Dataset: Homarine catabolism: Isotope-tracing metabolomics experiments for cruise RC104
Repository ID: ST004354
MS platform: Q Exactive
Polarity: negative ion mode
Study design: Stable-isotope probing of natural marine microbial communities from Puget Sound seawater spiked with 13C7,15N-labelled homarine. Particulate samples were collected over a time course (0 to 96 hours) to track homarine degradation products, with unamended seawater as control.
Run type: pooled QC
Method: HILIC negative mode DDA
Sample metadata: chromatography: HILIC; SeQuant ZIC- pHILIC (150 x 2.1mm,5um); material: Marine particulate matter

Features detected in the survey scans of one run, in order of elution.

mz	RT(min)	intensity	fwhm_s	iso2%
188.0456	23.71	4.8e4	16	-
300.8939	23.73	4.1e4	7	-
61.0364	23.73	3.6e4	6	-
161.0822	23.75	4.8e4	30	-
146.0542	23.75	4.6e4	34	-
203.0930	23.75	4.3e4	41	-
137.0708	23.75	3.7e4	16	-
156.0556	23.75	3.5e4	27	-
147.0188	23.75	3.4e4	34	-
132.0303	23.75	3.4e4	21	-
181.0609	23.75	3.1e4	19	-
107.0112	23.75	3.0e4	17	-
124.9980	23.75	3.0e4	18	-
114.0296	23.75	2.9e4	22	-
149.0821	23.75	2.9e4	34	-
111.0380	23.75	2.8e4	32	-
239.9490	23.75	2.6e4	18	-
104.0340	23.75	2.5e4	10	-
241.0838	23.75	1.9e4	16	-
108.0441	23.77	5.9e4	33	-
84.0441	23.77	4.6e4	18	-
103.0288	23.77	4.2e4	21	-
148.0617	23.77	3.8e4	15	-
174.0299	23.77	3.3e4	8	-
210.0777	23.77	2.6e4	15	-
262.0943	23.77	2.2e4	9	-
451.8514	23.80	4.4e4	12	-
165.0489	23.80	3.9e4	26	-
184.0065	23.80	3.1e4	21	-
183.0514	23.80	2.9e4	26	-
230.1041	23.80	2.6e4	15	-
119.0431	23.80	2.1e4	43	-
223.0830	23.81	4.2e4	15	-
164.0567	23.81	3.8e4	17	-
63.9994	23.81	3.6e4	11	-
175.0252	23.81	3.1e4	16	-
239.9226	23.83	5.2e4	18	-
61.0255	23.83	4.2e4	42	-
212.0168	23.83	2.9e4	47	-
139.0136	23.85	1.1e5	11	-
138.0378	23.85	5.4e4	24	-
191.0930	23.85	4.8e4	28	-
182.0272	23.85	2.5e4	9	-
83.0318	23.87	4.9e4	21	-
162.0775	23.87	4.6e4	31	-
129.0545	23.87	4.1e4	21	-
100.0220	23.87	3.1e4	30	-
152.0818	23.87	2.9e4	33	-
164.0819	23.88	6.5e4	15	-
158.0461	23.88	4.4e4	17	-
183.0667	23.88	3.1e4	23	-
288.8866	23.90	7.1e4	13	-
139.0613	23.90	6.1e4	19	-
204.0519	23.90	4.5e4	23	-
200.9565	23.91	1.0e5	28	-
259.9192	23.91	7.2e4	18	-
115.0289	23.91	6.7e4	18	-
244.0835	23.91	4.9e4	34	-
178.0725	23.91	4.4e4	27	-
82.0159	23.91	3.9e4	17	-
61.0200	23.91	3.5e4	7	-
197.0672	23.91	2.9e4	11	-
206.9366	23.93	7.5e4	22	-
160.9533	23.93	5.5e4	11	-
247.9116	23.93	4.8e4	22	-
212.1312	23.93	3.7e4	70	-
123.7030	23.93	3.2e4	20	-
158.9553	23.96	7.0e4	9	-
228.0885	23.96	6.5e4	11	-
304.9009	23.96	5.7e4	9	-
295.9223	23.96	4.5e4	7	-
193.0358	23.96	3.4e4	19	-
238.9125	23.98	9.9e4	28	-
353.8949	23.98	7.0e4	8	-
251.9189	23.99	1.1e5	20	-
98.0427	23.99	5.4e4	12	-
134.9843	23.99	4.8e4	20	-
114.0377	23.99	4.8e4	7	-
198.0778	23.99	4.7e4	51	-
398.8694	24.01	6.8e4	18	-
284.9048	24.01	5.4e4	11	-
84.0208	24.03	6.9e4	10	-
76.9687	24.03	6.6e4	40	-
158.0462	24.03	6.6e4	5	-
248.0786	24.03	5.4e4	9	-
292.9052	24.03	5.2e4	22	-
162.9971	24.03	4.5e4	6	-
181.0721	24.05	9.8e4	12	-
174.0412	24.05	9.4e4	18	-
198.0512	24.05	9.1e4	14	-
118.0034	24.05	9.0e4	12	-
103.0023	24.05	7.0e4	27	-
266.9288	24.05	5.7e4	15	-
175.0252	24.05	4.9e4	11	-
87.0267	24.05	4.7e4	14	-
288.9196	24.07	6.3e4	15	-
104.0340	24.07	5.7e4	12	-
112.0220	24.08	6.0e4	23	-
115.9714	24.08	4.9e4	8	-
135.0664	24.10	1.0e5	32	-
75.0187	24.10	1.0e5	18	-
188.0457	24.10	9.1e4	11	-
93.0274	24.10	9.0e4	16	-
419.8662	24.10	7.6e4	17	-
313.9022	24.10	7.2e4	24	-
93.0193	24.10	5.8e4	15	-
164.9770	24.10	5.0e4	7	-
172.0506	24.12	1.1e5	21	-
219.0517	24.12	9.1e4	16	-
124.0027	24.12	8.7e4	17	-
143.0352	24.12	8.7e4	24	-
230.0677	24.12	7.7e4	16	-
138.0377	24.12	7.3e4	9	-
133.0588	24.12	7.1e4	40	-
549.3178	24.12	7.1e4	7	-
178.0249	24.12	6.8e4	16	-
123.6799	24.12	4.9e4	10	-
251.4209	24.14	8.9e4	32	-
82.0159	24.16	1.1e5	26	-
674.7776	24.16	9.6e4	9	-
164.0819	24.16	9.6e4	15	-
206.0565	24.16	9.2e4	28	-
157.0245	24.16	8.9e4	16	-
99.0074	24.16	8.6e4	8	-
144.0192	24.16	8.5e4	28	-
115.0289	24.16	8.0e4	9	-
215.0568	24.16	7.0e4	15	-
200.0570	24.16	6.7e4	21	-
233.0675	24.16	6.6e4	20	-
61.0026	24.16	5.7e4	6	-
230.9236	24.18	1.1e5	20	-
189.9575	24.18	8.4e4	33	-
148.0141	24.18	7.7e4	24	-
556.8048	24.18	7.0e4	9	-
143.1066	24.18	6.7e4	16	-
112.0265	24.18	6.6e4	19	-
165.0488	24.18	6.5e4	17	-
108.0383	24.18	6.3e4	31	-
159.0401	24.19	9.5e4	29	-
85.0281	24.19	8.2e4	19	-
141.0003	24.21	1.0e5	62	-
165.0771	24.22	1.1e5	31	-
162.9205	24.22	6.9e4	18	-
123.7023	24.22	5.2e4	9	-
354.8914	24.24	9.3e4	19	-
169.0245	24.24	8.3e4	28	-
120.0272	24.24	7.4e4	26	-
61.0362	24.26	1.1e5	15	-
61.9981	24.26	9.9e4	33	-
119.0350	24.26	9.4e4	38	-
208.0721	24.26	8.1e4	10	-
486.8536	24.26	6.9e4	8	-
61.0358	24.27	1.1e5	23	-
178.0249	24.27	9.5e4	13	-
163.4975	24.27	8.2e4	10	-
134.0712	24.29	1.1e5	46	-
516.3314	24.29	1.1e5	15	-
463.3501	24.29	1.0e5	14	-
126.0660	24.29	9.8e4	8	-
633.2936	24.29	9.7e4	8	-
632.8062	24.29	7.3e4	8	-
89.0230	24.31	1.0e5	29	-
77.0132	24.31	9.3e4	13	-
124.9705	24.33	1.1e5	26	-
348.8933	24.33	9.8e4	14	-
151.0251	24.33	9.2e4	21	-
162.9974	24.33	8.2e4	16	-
419.8665	24.33	7.9e4	9	-
503.8237	24.34	1.1e5	13	-
207.0880	24.34	1.1e5	17	-
560.8159	24.34	1.0e5	13	-
98.0427	24.34	1.0e5	18	-
273.9250	24.34	1.0e5	22	-
230.0678	24.34	9.6e4	12	-
219.0881	24.34	9.2e4	28	-
410.8660	24.34	8.3e4	5	-
376.9063	24.34	8.0e4	8	-
118.0034	24.34	7.2e4	15	-
107.0366	24.34	6.1e4	8	-
168.0768	24.36	1.1e5	31	-
85.0281	24.36	1.0e5	14	-
157.0608	24.36	1.0e5	12	-
192.0770	24.36	8.9e4	37	-
174.0299	24.36	7.7e4	11	-
162.4233	24.36	7.3e4	10	-
107.0112	24.39	1.1e5	14	-
655.2887	24.40	1.1e5	19	-
322.3930	24.40	1.0e5	23	-
158.9553	24.40	7.6e4	9	-
789.4033	24.42	1.1e5	6	-
767.4121	24.42	8.5e4	5	-
147.0552	24.42	8.3e4	31	-
109.9846	24.44	9.3e4	16	-
93.0445	24.45	1.2e5	32	-
80.0241	24.45	1.1e5	37	-
126.0661	24.47	1.0e5	5	-
121.0269	24.47	1.0e5	29	-
112.0265	24.47	7.0e4	10	-
231.9422	24.47	6.9e4	8	-
496.3355	24.48	1.1e5	19	-
122.0428	24.48	9.2e4	33	-
75.0187	24.50	1.1e5	6	-
104.0340	24.50	9.9e4	25	-
739.7592	24.52	1.2e5	11	-
172.0618	24.52	1.2e5	36	-
118.0034	24.52	1.1e5	5	-
184.0354	24.52	8.4e4	8	-
125.0708	24.54	1.0e5	39	-
197.0673	24.54	8.9e4	7	-
178.0249	24.54	7.8e4	5	-
139.0614	24.54	7.8e4	9	-
746.7521	24.55	1.1e5	8	-
114.0296	24.55	1.1e5	33	-
311.9061	24.55	1.0e5	19	-
686.7769	24.57	1.2e5	11	-
157.0244	24.58	8.4e4	12	-
548.8284	24.59	8.3e4	6	-
230.0678	24.59	7.8e4	4	-
123.6779	24.59	7.7e4	4	-
383.8886	24.62	8.6e4	5	-
185.9705	24.63	1.1e5	22	-
118.0034	24.66	1.1e5	9	-
134.0712	24.66	8.6e4	6	-
197.0672	24.66	7.8e4	11	-
739.2585	24.68	1.2e5	23	-
860.0464	24.68	1.1e5	9	-
311.9300	24.68	1.1e5	11	-
455.8474	24.69	1.2e5	27	-
80.0128	24.69	1.1e5	8	-
151.0250	24.69	9.8e4	7	-
138.0378	24.69	9.3e4	9	-
206.0564	24.71	8.9e4	14	-
555.8246	24.71	8.6e4	8	-
247.9302	24.72	1.1e5	8	-
114.0377	24.72	9.0e4	6	-
143.9902	24.72	8.8e4	10	-
772.7426	24.72	8.8e4	10	-
80.0241	24.74	9.3e4	10	-
104.0340	24.74	8.1e4	8	-
454.8516	24.74	7.9e4	8	-
114.0296	24.75	1.1e5	3	-
866.7130	24.75	9.0e4	5	-
119.0350	24.75	8.8e4	7	-
772.2442	24.76	1.1e5	15	-
149.0539	24.76	1.1e5	6	-
206.0677	24.76	8.4e4	12	-
146.0712	24.76	7.8e4	9	-
349.3896	24.78	9.1e4	9	-
129.9746	24.79	1.1e5	25	-
174.0300	24.79	9.6e4	10	-
855.7240	24.81	1.2e5	15	-
109.9846	24.81	1.0e5	14	-
516.3323	24.83	1.2e5	10	-
686.7766	24.83	1.1e5	14	-
